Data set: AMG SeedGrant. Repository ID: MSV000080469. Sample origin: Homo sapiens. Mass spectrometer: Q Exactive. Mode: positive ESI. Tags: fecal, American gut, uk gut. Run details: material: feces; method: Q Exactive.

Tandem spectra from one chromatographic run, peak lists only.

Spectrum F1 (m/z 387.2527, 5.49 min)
97.065	0.11
109.065	0.06
305.225	0.05
323.237	0.61
333.221	0.09
351.231	0.27
369.242	1.00
387.253	0.21

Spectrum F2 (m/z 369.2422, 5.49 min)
97.065	0.07
109.065	0.05
145.101	0.09
199.148	0.07
209.133	0.05
305.226	0.08
323.237	1.00
333.221	0.10
351.231	0.32
369.242	0.96

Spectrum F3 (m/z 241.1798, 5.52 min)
81.070	0.11
93.070	0.03
95.086	0.04
107.086	0.03
109.102	0.02
111.044	0.02
121.101	0.06
123.117	0.08
135.117	0.02
141.127	0.42
163.148	0.03
177.164	0.06
181.159	0.34
199.169	0.05
223.169	0.03
241.180	1.00

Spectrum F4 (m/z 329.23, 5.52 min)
121.101	0.04
149.132	0.04
153.091	0.05
167.106	0.04
247.205	0.04
257.189	0.04
265.216	0.11
275.200	0.29
293.211	1.00
311.221	0.38

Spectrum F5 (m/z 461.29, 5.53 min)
251.179	0.12
269.190	1.00
425.266	0.04
461.289	0.34

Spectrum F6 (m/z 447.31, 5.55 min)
133.065	0.04
411.289	0.19
429.300	1.00
447.312	0.06

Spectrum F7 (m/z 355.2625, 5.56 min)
107.086	0.02
109.101	0.02
121.101	0.02
135.117	0.03
145.101	0.03
147.117	0.04
149.132	0.03
159.117	0.02
161.132	0.04
163.148	0.02
199.148	0.03
201.164	0.03
203.180	0.02
213.163	0.03
215.179	0.06
245.154	0.04
259.169	0.04
309.257	0.21
319.242	0.04
327.268	0.02
337.252	0.17
355.263	1.00

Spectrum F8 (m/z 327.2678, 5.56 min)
89.060	0.03
95.086	0.01
107.086	0.02
109.101	0.01
119.085	0.01
121.101	0.02
133.086	0.03
133.101	0.01
147.117	0.07
149.133	0.04
159.117	0.01
161.132	0.12
163.148	0.03
175.148	0.02
189.164	0.01
199.148	0.02
201.164	0.05
213.164	0.02
215.179	0.05
227.179	0.02
309.257	0.23
327.268	1.00

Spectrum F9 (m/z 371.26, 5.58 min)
89.059	0.03
97.065	0.02
109.065	0.08
123.080	0.02
133.086	0.03
159.117	0.02
225.164	0.02
229.159	0.03
243.174	0.03
255.173	0.02
257.190	0.03
261.185	0.02
317.226	0.03
325.249	0.03
335.237	0.23
353.247	0.45
371.258	1.00

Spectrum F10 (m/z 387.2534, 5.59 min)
97.065	0.08
105.070	0.05
109.065	0.07
119.086	0.06
147.117	0.25
305.226	0.05
323.237	0.50
333.221	0.06
351.231	0.24
369.242	1.00

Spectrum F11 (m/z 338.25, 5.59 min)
171.138	1.00
321.227	0.10

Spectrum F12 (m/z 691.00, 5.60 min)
89.060	0.13
133.086	0.13
171.138	1.00
172.141	0.06
177.112	0.05
673.436	0.07
